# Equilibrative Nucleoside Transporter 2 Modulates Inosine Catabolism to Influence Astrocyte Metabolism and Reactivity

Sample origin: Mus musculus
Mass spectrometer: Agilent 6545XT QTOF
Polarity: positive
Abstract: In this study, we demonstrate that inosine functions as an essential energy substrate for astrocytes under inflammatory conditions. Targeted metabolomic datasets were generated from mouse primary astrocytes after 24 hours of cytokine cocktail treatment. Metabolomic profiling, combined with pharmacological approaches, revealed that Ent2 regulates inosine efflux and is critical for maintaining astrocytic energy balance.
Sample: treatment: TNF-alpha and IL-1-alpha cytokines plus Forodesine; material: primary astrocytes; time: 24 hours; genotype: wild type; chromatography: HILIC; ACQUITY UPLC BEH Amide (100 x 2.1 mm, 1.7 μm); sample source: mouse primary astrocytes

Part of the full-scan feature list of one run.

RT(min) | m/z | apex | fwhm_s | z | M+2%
1.35 | 199.053 | 3.4e2 | 4 | - | -
1.35 | 374.238 | 2.8e2 | 2 | - | -
1.36 | 100.040 | 1.2e3 | 6 | - | -
1.36 | 146.081 | 4.6e2 | 8 | - | -
1.36 | 584.355 | 4.1e2 | 4 | - | -
1.36 | 59.049 | 3.2e2 | 4 | - | -
1.37 | 313.186 | 7.6e2 | 3 | - | -
1.37 | 606.368 | 3.6e2 | 3 | - | -
1.37 | 318.939 | 3.3e2 | 8 | - | -
1.37 | 562.343 | 3.2e2 | 4 | - | -
1.37 | 269.159 | 8.2e2 | 5 | - | -
1.37 | 198.186 | 7.7e2 | 3 | - | -
1.37 | 291.141 | 5.9e2 | 4 | - | -
1.37 | 251.982 | 5.5e2 | 10 | - | -
1.37 | 206.102 | 5.4e2 | 7 | - | -
1.37 | 628.381 | 3.5e2 | 3 | - | -
1.37 | 197.118 | 3.2e2 | 4 | - | -
1.37 | 135.081 | 3.0e2 | 15 | - | -
1.38 | 244.190 | 8.9e2 | 3 | - | -
1.38 | 144.065 | 4.7e2 | 7 | - | -
1.38 | 184.180 | 3.8e2 | 4 | - | -
1.38 | 241.002 | 3.1e2 | 6 | - | -
1.39 | 225.133 | 1.1e3 | 12 | - | -
1.39 | 143.118 | 7.6e2 | 24 | - | -
1.39 | 213.103 | 7.2e2 | 12 | - | -
1.39 | 208.170 | 4.8e2 | 2 | - | -
1.39 | 209.155 | 4.6e2 | 7 | - | -
1.40 | 144.012 | 4.4e2 | 4 | - | -
1.41 | 247.115 | 5.2e2 | 8 | - | -
1.42 | 276.977 | 8.2e2 | 6 | - | -
1.42 | 74.060 | 5.8e2 | 10 | - | -
1.42 | 157.169 | 5.0e2 | 32 | - | -
1.42 | 88.076 | 4.1e2 | 24 | - | -
1.42 | 116.071 | 3.3e2 | 14 | - | -
1.42 | 179.107 | 3.0e2 | 4 | - | -
1.42 | 195.100 | 3.3e2 | 9 | - | -
1.43 | 82.998 | 3.1e2 | 7 | - | -
1.43 | 444.403 | 2.9e2 | 10 | - | -
1.44 | 269.059 | 3.7e2 | 3 | - | -
1.44 | 211.133 | 3.5e2 | 8 | - | -
1.44 | 154.086 | 2.8e2 | 4 | - | -
1.44 | 212.129 | 2.5e2 | 4 | - | -
1.45 | 277.085 | 3.0e2 | 3 | - | -
1.46 | 222.113 | 5.0e2 | 36 | - | -
1.46 | 127.112 | 4.0e2 | 8 | - | -
1.46 | 166.086 | 3.9e2 | 8 | - | -
1.47 | 195.138 | 5.7e2 | 24 | - | -
1.47 | 308.139 | 4.3e2 | 5 | - | -
1.47 | 203.089 | 4.2e2 | 7 | - | -
1.47 | 165.093 | 3.6e2 | 8 | - | -
1.47 | 368.015 | 7.6e2 | 6 | - | -
1.47 | 212.165 | 6.0e2 | 5 | - | -
1.47 | 413.265 | 3.5e2 | 18 | - | -
1.47 | 252.158 | 3.2e2 | 6 | - | -
1.47 | 347.037 | 3.2e2 | 3 | - | -
1.48 | 111.044 | 1.0e3 | 11 | - | -
1.49 | 283.950 | 1.0e3 | 6 | - | -
1.49 | 336.974 | 3.1e2 | 4 | - | -
1.49 | 141.065 | 3.1e2 | 6 | - | -
1.51 | 300.968 | 1.1e3 | 8 | - | -
1.51 | 447.344 | 4.3e2 | 26 | - | -
1.52 | 263.013 | 6.4e2 | 6 | - | -
1.52 | 371.264 | 5.2e2 | 6 | - | -
1.52 | 241.030 | 5.0e2 | 8 | - | -
1.52 | 118.122 | 3.7e2 | 11 | - | -
1.52 | 85.028 | 3.4e2 | 7 | - | -
1.52 | 247.019 | 2.8e2 | 3 | - | -
1.52 | 258.181 | 2.8e2 | 3 | - | -
1.52 | 421.328 | 6.4e2 | 29 | - | -
1.52 | 467.245 | 6.3e2 | 5 | - | -
1.52 | 306.977 | 4.9e2 | 8 | - | -
1.52 | 327.179 | 4.5e2 | 26 | - | -
1.52 | 449.358 | 3.9e2 | 27 | - | -
1.53 | 151.115 | 3.2e2 | 6 | - | -
1.53 | 149.096 | 3.0e2 | 5 | - | -
1.53 | 322.951 | 2.6e2 | 2 | - | -
1.55 | 215.978 | 3.8e2 | 3 | - | -
1.55 | 157.086 | 2.9e2 | 4 | - | -
1.57 | 208.100 | 4.2e2 | 8 | - | -
1.57 | 213.032 | 1.2e3 | 7 | - | -
1.58 | 129.023 | 3.8e2 | 5 | - | -
1.58 | 151.058 | 3.5e2 | 6 | - | -
1.58 | 102.091 | 3.4e2 | 5 | - | -
1.58 | 152.108 | 3.3e2 | 9 | - | -
1.58 | 78.956 | 3.3e2 | 2 | - | -
1.58 | 262.981 | 2.5e2 | 4 | - | -
1.59 | 126.074 | 7.0e2 | 9 | - | -
1.60 | 84.045 | 1.1e3 | 16 | - | -
1.60 | 114.092 | 3.3e2 | 7 | - | -
1.62 | 239.222 | 3.3e2 | 9 | - | -
1.62 | 239.127 | 2.9e2 | 7 | - | -
1.62 | 80.050 | 9.0e2 | 9 | - | -
1.62 | 96.045 | 2.9e2 | 8 | - | -
1.62 | 255.196 | 2.5e2 | 4 | - | -
1.63 | 130.086 | 7.3e2 | 21 | - | -
1.63 | 185.118 | 3.0e2 | 8 | - | -
1.64 | 199.192 | 3.6e2 | 19 | - | -
1.64 | 245.096 | 3.3e2 | 4 | - | -
1.65 | 198.149 | 4.5e2 | 11 | - | -
1.65 | 350.029 | 4.2e2 | 6 | - | -
1.65 | 148.097 | 4.0e2 | 8 | - | -
1.65 | 265.003 | 3.8e2 | 17 | - | -
1.65 | 149.082 | 3.2e2 | 2 | - | -
1.66 | 211.134 | 4.3e2 | 25 | - | -
1.67 | 168.065 | 9.0e2 | 11 | - | -
1.67 | 160.901 | 7.5e2 | 39 | - | -
1.67 | 115.076 | 7.3e2 | 22 | - | -
1.67 | 165.091 | 2.6e2 | 6 | - | -
1.67 | 137.097 | 5.1e2 | 8 | - | -
1.67 | 180.102 | 3.9e2 | 15 | - | -
1.67 | 141.091 | 3.9e2 | 16 | - | -
1.67 | 143.154 | 3.6e2 | 8 | - | -
1.67 | 113.115 | 3.4e2 | 5 | - | -
1.67 | 560.415 | 3.3e2 | 4 | - | -
1.67 | 82.998 | 3.3e2 | 11 | - | -
1.68 | 94.040 | 1.3e3 | 8 | - | -
1.68 | 195.122 | 6.3e2 | 17 | - | -
1.68 | 124.025 | 4.9e2 | 39 | - | -
1.68 | 250.891 | 3.9e2 | 17 | - | -
1.68 | 168.102 | 3.2e2 | 7 | - | -
1.69 | 103.955 | 1.1e3 | 18 | - | -
1.69 | 82.040 | 3.7e2 | 5 | - | -
1.69 | 135.117 | 3.0e2 | 5 | - | -
1.69 | 444.403 | 2.7e2 | 4 | - | -
1.70 | 200.037 | 6.8e2 | 10 | - | -
1.70 | 105.954 | 4.4e2 | 17 | - | -
1.70 | 234.917 | 3.8e2 | 14 | - | -
1.72 | 235.020 | 7.3e2 | 12 | - | -
1.72 | 134.060 | 4.5e2 | 11 | - | -
1.72 | 526.337 | 3.3e2 | 5 | - | -
1.72 | 178.134 | 1.3e3 | 10 | - | -
1.72 | 90.110 | 2.7e2 | 3 | - | -
1.73 | 77.038 | 1.1e3 | 15 | - | -
1.73 | 79.054 | 8.5e2 | 12 | - | -
1.74 | 251.982 | 4.6e2 | 19 | - | -
1.75 | 223.977 | 1.2e3 | 19 | - | -
1.75 | 153.074 | 9.9e2 | 13 | - | -
1.76 | 107.069 | 5.2e2 | 8 | - | -
1.76 | 137.097 | 4.7e2 | 5 | - | -
1.76 | 111.055 | 3.8e2 | 9 | - | -
1.77 | 260.186 | 1.1e3 | 13 | - | -
1.77 | 197.104 | 4.7e2 | 6 | - | -
1.77 | 155.108 | 3.6e2 | 16 | - | -
1.77 | 144.011 | 4.2e2 | 11 | - | -
1.78 | 506.064 | 3.4e2 | 7 | - | -
1.78 | 169.133 | 3.3e2 | 13 | - | -
1.79 | 101.108 | 4.1e2 | 9 | - | -
1.79 | 416.969 | 3.5e2 | 8 | - | -
1.79 | 337.141 | 3.2e2 | 3 | - | -
1.80 | 132.102 | 3.6e2 | 8 | - | -
1.80 | 227.126 | 2.6e2 | 2 | - | -
1.81 | 196.082 | 7.1e2 | 10 | - | -
1.81 | 108.081 | 5.9e2 | 23 | - | -
1.81 | 241.002 | 5.1e2 | 18 | - | -
1.81 | 86.071 | 3.1e2 | 4 | - | -
1.82 | 226.082 | 1.1e3 | 10 | - | -
1.82 | 70.065 | 5.6e2 | 26 | - | -
1.82 | 113.115 | 3.6e2 | 7 | - | -
1.82 | 124.076 | 8.4e2 | 19 | - | -
1.82 | 102.091 | 4.1e2 | 7 | - | -
1.82 | 90.110 | 4.0e2 | 4 | - | -
1.82 | 199.192 | 3.0e2 | 5 | - | -
1.83 | 198.197 | 8.2e2 | 6 | - | -
1.83 | 166.086 | 4.5e2 | 20 | - | -
1.83 | 96.045 | 3.3e2 | 4 | - | -
1.84 | 370.106 | 7.1e2 | 9 | - | -
1.84 | 172.181 | 4.1e2 | 2 | - | -
1.84 | 140.126 | 3.7e2 | 9 | - | -
1.85 | 139.051 | 1.4e3 | 11 | - | -
1.85 | 110.096 | 9.5e2 | 6 | - | -
1.85 | 96.081 | 7.8e2 | 35 | - | -
1.85 | 112.076 | 5.2e2 | 13 | - | -
1.85 | 95.060 | 4.6e2 | 10 | - | -
1.85 | 143.154 | 4.5e2 | 10 | - | -
1.86 | 104.071 | 1.1e3 | 7 | - | -
1.86 | 93.044 | 1.0e3 | 11 | - | -
1.86 | 157.134 | 4.8e2 | 6 | - | -
1.86 | 247.074 | 3.6e2 | 11 | - | -
1.87 | 122.081 | 1.4e3 | 11 | - | -
1.87 | 100.113 | 7.0e2 | 6 | - | -
1.87 | 118.122 | 5.8e2 | 9 | - | -
1.87 | 184.180 | 3.9e2 | 27 | - | -
1.87 | 196.144 | 5.9e2 | 5 | - | -
1.87 | 189.073 | 4.6e2 | 3 | - | -
1.87 | 75.055 | 2.7e2 | 2 | - | -
1.88 | 376.183 | 9.5e2 | 4 | - | -
1.88 | 128.071 | 8.4e2 | 7 | - | -
1.88 | 116.053 | 5.9e2 | 9 | - | -
1.88 | 253.061 | 5.2e2 | 3 | - | -
1.88 | 299.015 | 5.0e2 | 6 | - | -
1.88 | 240.101 | 3.2e2 | 3 | - | -
1.88 | 185.076 | 2.4e2 | 3 | - | -
1.89 | 80.948 | 1.1e3 | 3 | - | -
1.89 | 272.185 | 8.3e2 | 7 | - | -
1.89 | 330.057 | 7.9e2 | 6 | - | -
1.89 | 83.085 | 6.8e2 | 6 | - | -
1.89 | 85.050 | 4.8e2 | 4 | - | -
1.89 | 99.055 | 4.6e2 | 6 | - | -
1.89 | 352.043 | 4.0e2 | 2 | - | -
1.89 | 181.124 | 3.9e2 | 15 | - | -
1.89 | 447.344 | 2.9e2 | 3 | - | -
1.90 | 399.347 | 1.1e3 | 9 | 1 | -
1.90 | 213.068 | 9.1e2 | 3 | - | -
1.90 | 112.895 | 8.5e2 | 2 | - | -
1.90 | 96.922 | 7.6e2 | 2 | - | -
1.90 | 155.070 | 5.4e2 | 47 | - | -
1.90 | 250.987 | 5.1e2 | 16 | - | -
1.90 | 337.142 | 4.1e2 | 2 | - | -
1.90 | 120.020 | 3.7e2 | 3 | - | -
1.90 | 88.022 | 3.5e2 | 5 | - | -
1.90 | 88.076 | 3.3e2 | 9 | - | -
1.90 | 483.415 | 3.2e2 | 3 | - | -
1.91 | 118.066 | 1.2e3 | 2 | - | -
1.91 | 165.010 | 1.1e3 | 2 | - | -
1.91 | 244.011 | 1.0e3 | 5 | - | -
1.91 | 425.362 | 9.0e2 | 3 | - | -
1.91 | 391.284 | 8.5e2 | 6 | - | -
1.91 | 183.022 | 7.7e2 | 2 | - | -
1.91 | 181.999 | 7.7e2 | 3 | - | -
1.91 | 185.165 | 7.4e2 | 5 | - | -
1.91 | 183.996 | 7.2e2 | 3 | - | -
1.91 | 159.059 | 6.8e2 | 3 | - | -
1.91 | 225.035 | 5.8e2 | 3 | - | -
1.91 | 85.910 | 5.1e2 | 63 | - | -
1.91 | 343.005 | 5.0e2 | 2 | - | -
1.92 | 446.053 | 1.2e3 | 4 | - | -
1.92 | 713.065 | 1.2e3 | 4 | - | -
1.92 | 444.056 | 1.1e3 | 4 | - | -
1.92 | 499.056 | 9.9e2 | 4 | - | -
1.92 | 501.053 | 7.9e2 | 4 | - | -
1.92 | 497.059 | 7.5e2 | 4 | - | -
1.92 | 709.070 | 4.7e2 | 3 | - | -
1.92 | 81.913 | 3.3e2 | 4 | - | -
1.92 | 391.053 | 1.1e3 | 7 | - | -
1.92 | 393.050 | 9.8e2 | 7 | - | -
1.92 | 711.068 | 9.4e2 | 4 | - | -
1.92 | 715.062 | 8.9e2 | 3 | - | -
1.92 | 395.047 | 5.4e2 | 6 | - | -
1.92 | 442.058 | 5.2e2 | 5 | - | -
1.92 | 450.047 | 3.4e2 | 2 | - | -
1.93 | 448.050 | 8.3e2 | 5 | - | -
1.93 | 717.059 | 4.8e2 | 4 | - | -
1.95 | 389.055 | 5.1e2 | 7 | - | -
1.95 | 552.059 | 3.9e2 | 9 | - | -
1.96 | 554.056 | 3.8e2 | 9 | - | -
1.96 | 1198.080 | 3.8e2 | 11 | - | -
2.00 | 553.057 | 3.7e2 | 11 | - | -
2.02 | 1190.092 | 3.1e2 | 11 | - | -
2.02 | 1194.086 | 6.6e2 | 12 | - | -
2.03 | 1196.082 | 5.9e2 | 12 | - | -
2.04 | 1192.088 | 4.9e2 | 12 | - | -
2.08 | 143.063 | 1.1e3 | 12 | - | -
2.08 | 124.041 | 1.1e3 | 14 | - | -
2.08 | 90.061 | 1.0e3 | 13 | - | -
2.08 | 126.037 | 7.5e2 | 14 | - | -
2.09 | 181.038 | 1.4e3 | 13 | - | -
2.09 | 336.052 | 1.1e3 | 15 | - | -
2.09 | 71.037 | 1.1e3 | 14 | - | -
2.09 | 289.040 | 7.8e2 | 10 | - | -
2.09 | 194.070 | 6.9e2 | 12 | - | -
2.09 | 246.170 | 3.9e2 | 3 | - | -
2.10 | 196.067 | 7.4e2 | 12 | - | -
2.10 | 249.070 | 4.4e2 | 11 | - | -
2.10 | 73.034 | 3.5e2 | 13 | - | -
2.11 | 107.087 | 1.0e3 | 17 | - | -
2.11 | 234.041 | 8.5e2 | 12 | - | -
2.11 | 342.044 | 7.3e2 | 14 | - | -
2.11 | 85.910 | 6.5e2 | 35 | - | -
2.11 | 291.999 | 5.9e2 | 5 | - | -
2.11 | 197.002 | 3.3e2 | 3 | - | -
2.11 | 94.065 | 2.7e2 | 3 | - | -
2.12 | 112.051 | 1.1e3 | 5 | - | -
2.12 | 290.002 | 1.0e3 | 5 | - | -
2.12 | 345.002 | 7.9e2 | 5 | - | -
2.12 | 288.005 | 6.8e2 | 5 | - | -
2.12 | 236.999 | 6.1e2 | 5 | - | -
2.12 | 346.999 | 4.4e2 | 3 | - | -
2.12 | 199.970 | 4.3e2 | 4 | - | -
2.12 | 285.102 | 3.6e2 | 3 | - | -
2.13 | 343.005 | 1.0e3 | 5 | - | -
2.13 | 110.045 | 9.9e2 | 6 | - | -
2.13 | 235.002 | 6.1e2 | 4 | - | -
2.13 | 185.993 | 5.6e2 | 5 | - | -
2.13 | 197.973 | 5.1e2 | 5 | - | -
2.13 | 202.928 | 5.0e2 | 6 | - | -
2.13 | 93.019 | 4.9e2 | 5 | - | -
2.13 | 341.008 | 4.5e2 | 4 | - | -
2.13 | 102.091 | 4.1e2 | 3 | - | -
2.13 | 83.085 | 4.0e2 | 7 | - | -
2.14 | 399.347 | 1.2e3 | 22 | - | -
2.14 | 95.086 | 9.9e2 | 44 | - | -
2.14 | 314.091 | 9.4e2 | 4 | - | -
2.14 | 427.377 | 8.2e2 | 21 | 1 | -
2.14 | 186.953 | 7.6e2 | 5 | - | -
2.14 | 124.076 | 6.6e2 | 4 | - | -
2.14 | 188.951 | 5.9e2 | 5 | - | -
2.14 | 78.984 | 5.6e2 | 6 | - | -
2.14 | 183.103 | 5.1e2 | 2 | - | -
2.14 | 347.960 | 4.0e2 | 5 | - | -
2.14 | 141.091 | 3.8e2 | 12 | - | -
2.14 | 114.893 | 3.7e2 | 10 | - | -
2.14 | 349.957 | 3.4e2 | 3 | - | -
2.14 | 209.880 | 2.8e2 | 3 | - | -
2.14 | 165.091 | 2.7e2 | 5 | - | -
2.15 | 114.066 | 8.4e2 | 43 | - | -
2.15 | 112.895 | 7.6e2 | 13 | - | -
2.15 | 96.922 | 7.4e2 | 15 | - | -
2.15 | 152.070 | 6.4e2 | 5 | - | -
2.15 | 115.001 | 3.6e2 | 3 | - | -
2.15 | 108.044 | 3.4e2 | 3 | - | -
2.16 | 81.070 | 1.3e3 | 44 | - | -
2.16 | 99.044 | 6.9e2 | 43 | - | -
2.16 | 204.925 | 4.6e2 | 4 | - | -
2.16 | 312.976 | 2.8e2 | 7 | - | -
2.16 | 137.097 | 5.6e2 | 4 | - | -
2.16 | 112.076 | 4.4e2 | 4 | - | -
2.16 | 402.233 | 3.5e2 | 3 | - | -
2.17 | 96.045 | 3.6e2 | 11 | - | -
2.18 | 111.044 | 6.4e2 | 22 | - | -
2.19 | 126.001 | 1.1e3 | 5 | - | -
2.19 | 183.076 | 9.6e2 | 5 | - | -
2.19 | 315.111 | 7.5e2 | 7 | - | -
2.19 | 109.064 | 6.3e2 | 6 | - | -
2.19 | 90.037 | 5.8e2 | 3 | - | -
2.19 | 179.079 | 4.3e2 | 4 | - | -
2.19 | 141.102 | 3.0e2 | 4 | - | -
2.20 | 73.011 | 1.2e3 | 4 | - | -
2.20 | 105.000 | 1.1e3 | 5 | - | -
2.20 | 170.044 | 9.6e2 | 5 | - | -
2.20 | 85.028 | 7.3e2 | 8 | - | -
2.20 | 86.990 | 6.9e2 | 5 | - | -
2.20 | 156.048 | 5.3e2 | 9 | - | -
2.20 | 210.050 | 5.2e2 | 4 | - | -
2.20 | 288.289 | 4.6e2 | 44 | - | -
2.20 | 199.091 | 4.2e2 | 8 | - | -
2.20 | 199.983 | 4.2e2 | 19 | - | -
2.20 | 154.033 | 3.8e2 | 4 | - | -
2.20 | 276.174 | 3.3e2 | 4 | - | -
2.20 | 318.939 | 2.9e2 | 3 | - | -
2.21 | 70.066 | 1.1e3 | 9 | - | -
2.21 | 102.055 | 9.2e2 | 7 | - | -
2.21 | 79.054 | 8.6e2 | 11 | - | -
2.21 | 107.049 | 8.3e2 | 6 | - | -
2.21 | 93.070 | 8.0e2 | 20 | - | -
2.21 | 239.046 | 6.9e2 | 5 | - | -
2.21 | 131.049 | 6.2e2 | 6 | - | -
2.21 | 171.059 | 6.0e2 | 5 | - | -
2.21 | 80.050 | 5.7e2 | 7 | - | -
2.21 | 157.043 | 5.6e2 | 5 | - | -
2.21 | 130.086 | 4.6e2 | 27 | - | -
2.21 | 237.195 | 4.2e2 | 28 | - | -
2.21 | 148.039 | 3.4e2 | 3 | - | -
2.21 | 358.206 | 3.3e2 | 4 | - | -
2.21 | 341.180 | 3.1e2 | 3 | - | -
2.21 | 239.186 | 6.3e2 | 9 | - | -
2.21 | 89.042 | 5.5e2 | 8 | - | -
2.21 | 447.344 | 4.8e2 | 41 | - | -
2.21 | 144.011 | 4.4e2 | 8 | - | -
2.21 | 119.035 | 4.2e2 | 10 | - | -
2.21 | 169.132 | 3.6e2 | 8 | - | -
2.22 | 77.038 | 1.2e3 | 9 | - | -
2.22 | 190.016 | 4.2e2 | 5 | - | -
2.22 | 57.034 | 4.1e2 | 7 | - | -
2.23 | 129.102 | 5.2e2 | 18 | - | -
2.23 | 243.040 | 5.1e2 | 5 | - | -
2.23 | 155.107 | 3.6e2 | 17 | - | -
2.23 | 82.998 | 3.6e2 | 13 | - | -
2.23 | 81.913 | 3.0e2 | 5 | - | -
2.24 | 205.097 | 5.1e2 | 8 | - | -
2.24 | 98.919 | 3.8e2 | 11 | - | -
2.24 | 150.112 | 3.0e2 | 4 | - | -
2.24 | 147.169 | 2.9e2 | 4 | - | -
2.25 | 153.059 | 8.3e2 | 9 | - | -
2.25 | 222.113 | 4.4e2 | 27 | - | -
2.25 | 124.025 | 3.1e2 | 6 | - | -
2.25 | 88.076 | 3.0e2 | 3 | - | -
2.26 | 297.154 | 5.9e2 | 7 | - | -
2.26 | 156.139 | 4.9e2 | 16 | - | -
2.26 | 118.065 | 3.9e2 | 4 | - | -
2.26 | 372.007 | 3.8e2 | 2 | - | -
2.26 | 121.064 | 3.5e2 | 15 | - | -
2.26 | 235.020 | 3.3e2 | 2 | - | -
2.26 | 157.085 | 2.9e2 | 6 | - | -
2.26 | 102.091 | 2.6e2 | 3 | - | -
2.26 | 80.948 | 1.0e3 | 15 | - | -
2.26 | 127.074 | 7.0e2 | 21 | - | -
2.26 | 144.081 | 4.8e2 | 5 | - | -
2.26 | 130.065 | 4.6e2 | 6 | - | -
2.26 | 326.091 | 4.5e2 | 9 | - | -
2.26 | 82.945 | 4.2e2 | 12 | - | -
2.27 | 132.080 | 9.7e2 | 7 | - | -
2.27 | 124.086 | 5.7e2 | 44 | - | -
2.27 | 136.075 | 4.3e2 | 6 | - | -
2.27 | 303.010 | 3.7e2 | 4 | - | -
2.28 | 110.035 | 1.1e3 | 9 | - | -
2.28 | 253.075 | 8.7e2 | 3 | - | -
2.28 | 168.065 | 8.0e2 | 6 | - | -
2.28 | 240.043 | 5.9e2 | 5 | - | -
2.28 | 227.095 | 4.3e2 | 6 | - | -
2.28 | 358.136 | 3.6e2 | 7 | - | -
